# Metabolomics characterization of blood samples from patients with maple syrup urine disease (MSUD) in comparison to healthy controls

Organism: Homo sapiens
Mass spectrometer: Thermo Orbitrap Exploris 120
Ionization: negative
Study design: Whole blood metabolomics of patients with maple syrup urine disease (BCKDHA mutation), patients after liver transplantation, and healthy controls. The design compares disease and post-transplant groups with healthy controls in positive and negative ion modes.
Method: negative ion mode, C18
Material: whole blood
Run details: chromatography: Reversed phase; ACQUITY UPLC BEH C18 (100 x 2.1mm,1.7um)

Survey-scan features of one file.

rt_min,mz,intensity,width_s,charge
6.88,113.925,4.1e6,10,-
6.91,102.956,1.2e7,9,-
6.91,100.933,2.0e7,16,-
6.91,113.925,4.4e6,2,-
6.94,116.920,9.3e6,9,-
6.94,108.901,5.7e6,4,-
6.95,99.925,9.9e6,12,-
6.95,129.975,5.2e6,6,-
6.95,104.953,4.0e6,5,-
6.96,80.974,3.3e7,5,-
6.96,80.916,7.9e6,7,-
6.99,108.901,6.0e6,7,-
7.01,113.925,4.7e6,6,-
7.03,146.965,1.1e8,38,-
7.03,113.925,4.3e6,3,-
7.04,80.974,3.6e7,12,-
7.04,94.924,2.0e7,30,-
7.07,89.023,6.2e6,6,-
7.07,129.975,5.0e6,7,-
7.07,146.965,1.1e8,5,-
7.08,135.894,7.6e6,15,1
7.10,80.916,8.4e6,9,-
7.11,116.920,8.9e6,9,-
7.15,113.925,4.2e6,6,-
7.15,129.975,4.9e6,5,-
7.16,80.916,8.2e6,4,-
7.18,100.933,1.6e7,7,-
7.19,144.923,7.4e6,36,1
7.20,78.918,7.2e6,15,-
7.20,135.920,4.5e6,19,-
7.21,96.921,4.0e6,49,-
7.22,99.925,8.0e6,4,-
7.23,146.965,1.3e8,10,-
7.23,91.003,2.0e7,5,-
7.23,102.956,1.6e7,11,-
7.23,112.985,9.8e6,6,-
7.23,116.920,7.6e6,5,-
7.24,119.946,4.6e7,49,-
7.24,92.927,4.1e7,34,-
7.24,121.943,1.5e7,40,-
7.25,108.901,1.0e7,5,-
7.25,96.921,4.9e6,5,-
7.26,104.953,5.1e6,17,-
7.27,94.924,2.8e7,11,-
7.27,80.916,7.7e6,2,-
7.27,207.836,8.4e6,5,-
7.27,163.896,4.6e6,7,-
7.28,205.839,9.5e6,5,-
7.29,80.974,4.3e7,4,1
7.29,187.860,4.9e6,5,-
7.30,108.901,1.3e7,4,-
7.30,110.898,8.1e6,11,-
7.30,162.939,4.1e6,32,-
7.31,80.974,4.2e7,5,1
7.31,135.920,7.9e6,6,-
7.31,78.918,9.2e6,7,-
7.32,80.916,1.1e7,4,-
7.32,124.983,5.4e6,2,-
7.32,296.910,5.4e6,3,-
7.32,239.760,4.2e6,3,-
7.33,209.949,8.2e8,3,1
7.33,197.807,3.2e8,4,1
7.33,195.810,2.5e8,4,1
7.33,201.801,3.6e7,4,1
7.33,193.815,1.5e7,4,-
7.33,207.811,8.9e6,2,-
7.33,241.758,8.6e6,2,-
7.33,211.805,5.3e6,2,-
7.33,243.755,5.3e6,2,-
7.34,153.868,5.6e7,6,-
7.34,174.839,3.9e7,3,-
7.34,172.842,3.8e7,3,-
7.34,176.836,1.4e7,3,-
7.34,226.879,5.6e6,2,-
7.34,313.901,4.9e6,3,1
7.34,175.839,4.7e6,2,-
7.34,156.865,4.7e6,5,-
7.34,173.842,4.6e6,3,-
7.35,155.865,3.8e7,5,-
7.35,303.872,2.3e7,3,1
7.35,192.958,1.5e7,6,1
7.35,82.971,1.5e7,6,-
7.35,157.862,7.1e6,8,-
7.35,307.866,7.0e6,3,-
7.35,154.868,7.0e6,5,-
7.35,228.877,6.8e6,3,-
7.35,290.876,5.5e6,5,1
7.35,282.855,4.6e6,3,1
7.35,206.908,4.0e6,7,-
7.35,182.929,4.1e8,5,1
7.35,278.850,6.6e7,5,1
7.35,276.853,5.2e7,5,1
7.35,160.841,4.1e7,5,1
7.35,186.924,1.9e7,5,-
7.35,286.881,1.8e7,5,1
7.35,164.835,1.2e7,4,-
7.36,261.860,5.3e7,6,-
7.36,282.844,6.9e6,4,1
7.37,139.921,2.0e7,7,1
7.37,152.972,9.6e6,9,1
7.37,326.766,4.6e6,5,-
7.37,376.766,4.0e6,3,-
7.37,370.775,4.0e6,4,1
7.38,138.920,1.5e8,7,1
7.38,251.831,1.4e8,4,1
7.38,249.834,8.9e7,4,1
7.38,259.863,4.2e7,6,1
7.38,300.768,3.0e7,5,-
7.38,255.825,2.9e7,4,1
7.38,263.857,2.6e7,5,1
7.38,345.753,1.8e7,4,1
7.38,110.925,1.7e7,8,1
7.38,330.760,1.1e7,5,1
7.38,340.789,5.5e6,5,-
7.38,270.759,4.9e6,3,-
7.38,434.712,4.8e6,5,-
7.38,331.782,4.0e6,5,-
7.39,224.812,2.6e8,4,1
7.39,222.815,1.5e8,4,1
7.39,228.806,8.8e7,4,1
7.39,132.885,8.3e7,5,1
7.39,318.734,4.6e7,4,1
7.39,322.729,3.3e7,4,1
7.39,142.914,2.9e7,7,1
7.39,80.974,2.9e7,2,-
7.39,262.860,1.2e7,6,-
7.39,349.748,1.1e7,4,1
7.39,328.763,9.4e6,4,1
7.39,372.772,8.1e6,4,1
7.39,424.683,7.9e6,4,-
7.39,343.756,7.4e6,4,-
7.39,308.800,7.0e6,5,-
7.39,306.760,7.0e6,4,1
7.39,326.723,6.3e6,3,1
7.39,436.709,5.0e6,4,1
7.39,404.720,4.7e6,5,1
7.39,432.715,4.2e6,4,-
7.39,396.688,3.9e6,4,-
7.39,128.891,1.9e8,5,1
7.39,302.766,3.2e7,5,1
7.39,316.737,1.5e7,4,-
7.39,301.769,1.2e7,4,-
7.39,298.771,1.2e7,5,-
7.39,327.787,7.3e6,5,-
7.39,426.680,6.9e6,4,-
7.39,317.738,6.4e6,4,-
7.39,329.784,5.9e6,5,-
7.39,299.772,5.1e6,4,-
7.39,422.686,4.7e6,4,-
7.39,408.714,4.2e6,4,1
7.39,428.677,4.2e6,4,1
7.39,206.845,4.0e6,4,-
7.40,155.910,2.4e8,5,1
7.40,234.841,1.7e8,5,1
7.40,232.843,1.2e8,5,1
7.40,159.905,4.3e7,5,1
7.40,238.835,4.0e7,5,1
7.40,310.797,1.4e7,5,1
7.40,141.918,1.2e7,7,1
7.40,338.792,5.8e6,6,1
7.41,167.936,1.0e7,11,1
7.41,444.740,8.3e6,5,-
7.41,442.743,7.9e6,4,-
7.41,446.738,6.3e6,5,1
7.41,314.792,5.8e6,5,-
7.41,443.744,4.4e6,6,-
7.41,445.741,4.1e6,5,-
7.42,348.821,1.2e7,2,-
7.42,454.769,9.5e6,2,1
7.42,452.772,7.5e6,2,-
7.42,350.818,7.4e6,3,-
7.42,346.824,6.1e6,2,-
7.42,453.773,5.9e6,2,-
7.42,320.826,5.3e6,2,1
7.42,349.822,4.6e6,2,-
7.42,450.775,4.6e6,2,-
7.42,352.815,4.0e6,1,-
7.42,244.869,1.4e8,6,1
7.42,242.872,1.1e8,6,1
7.42,269.891,2.8e7,8,1
7.42,248.864,1.6e7,6,1
7.42,358.850,1.4e7,5,1
7.42,356.853,1.0e7,4,-
7.42,462.801,9.3e6,5,-
7.42,273.886,8.0e6,8,1
7.42,464.798,7.5e6,4,1
7.42,460.804,5.6e6,4,-
7.42,463.802,5.1e6,4,-
7.42,357.854,4.6e6,4,-
7.42,568.750,4.1e6,1,1
7.42,576.782,3.9e6,3,-
7.43,148.949,9.6e7,5,1
7.43,165.939,2.0e7,11,-
7.43,366.881,2.0e7,3,1
7.43,149.950,1.3e7,5,1
7.43,472.830,1.0e7,4,1
7.43,370.875,9.1e6,3,1
7.43,224.906,7.7e6,5,1
7.43,470.832,6.1e6,3,-
7.43,586.810,5.4e6,3,-
7.43,471.833,4.2e6,3,-
7.43,306.939,3.9e6,4,1
7.44,252.901,1.3e8,4,1
7.44,158.978,1.0e8,3,1
7.44,262.930,7.5e7,3,1
7.44,256.896,4.1e7,4,1
7.44,272.959,3.9e7,2,1
7.44,279.920,3.4e7,4,1
7.44,376.910,2.0e7,3,1
7.44,386.939,1.1e7,2,-
7.44,482.859,8.9e6,3,1
7.44,266.925,8.0e6,3,1
7.44,120.954,7.8e6,6,1
7.44,480.861,7.1e6,3,1
7.44,130.983,6.3e6,2,1
7.44,175.968,6.0e6,4,1
7.44,289.949,5.8e6,2,1
7.44,234.935,5.8e6,3,1
7.44,490.890,5.5e6,2,-
7.44,387.940,5.2e6,2,-
7.44,492.888,4.8e6,3,-
7.45,388.936,4.9e6,2,1
7.45,152.943,4.6e6,5,-
7.46,226.903,6.8e6,4,1
7.46,161.842,5.2e6,5,-
7.46,159.844,4.2e6,3,-
7.47,162.842,2.1e7,3,-
7.47,166.835,8.6e6,3,-
7.47,168.831,4.1e6,3,-
7.48,160.841,9.5e7,11,-
7.48,162.838,9.1e7,11,1
7.48,110.925,1.5e7,3,-
7.48,170.832,1.4e7,4,-
7.48,172.829,7.7e6,4,1
7.48,158.846,6.8e6,10,-
7.48,310.797,4.7e6,6,-
7.49,234.841,4.7e7,8,1
7.49,168.835,8.5e6,4,-
7.50,312.794,4.0e6,6,-
7.50,164.835,2.7e7,12,-
7.50,238.835,1.0e7,8,-
7.50,302.766,4.9e6,7,1
7.50,300.768,4.2e6,7,-
7.51,261.860,8.5e6,10,1
7.51,233.844,7.8e6,8,-
7.51,259.863,7.3e6,9,-
7.51,82.971,5.5e6,11,-
7.52,224.812,1.6e7,9,1
7.52,320.732,6.2e6,7,1
7.52,228.806,5.4e6,9,1
7.52,318.734,4.4e6,8,-
7.53,222.814,9.0e6,9,-
7.53,183.930,6.8e6,12,1
7.55,182.929,5.1e7,11,-
7.56,184.927,2.3e7,11,1
7.56,153.868,1.7e7,13,-
7.56,155.865,1.1e7,13,-
7.56,92.927,6.0e6,9,-
7.58,172.842,4.6e6,12,-
7.59,209.949,2.6e7,13,-
7.59,174.839,4.6e6,12,-
7.61,89.023,1.2e7,11,-
7.62,91.003,4.7e7,11,-
7.64,80.974,8.4e6,4,-
7.65,92.927,5.7e6,2,-
7.69,92.927,6.1e6,6,-
7.74,110.925,5.2e6,4,-
7.82,91.003,4.8e7,3,-
7.82,116.928,5.8e6,24,-
7.83,128.891,8.4e6,2,-
7.87,128.891,7.2e6,2,-
7.92,80.974,4.5e6,2,-
7.95,92.927,4.8e6,11,-
7.95,96.959,4.4e6,6,-
7.97,80.974,5.0e6,3,-
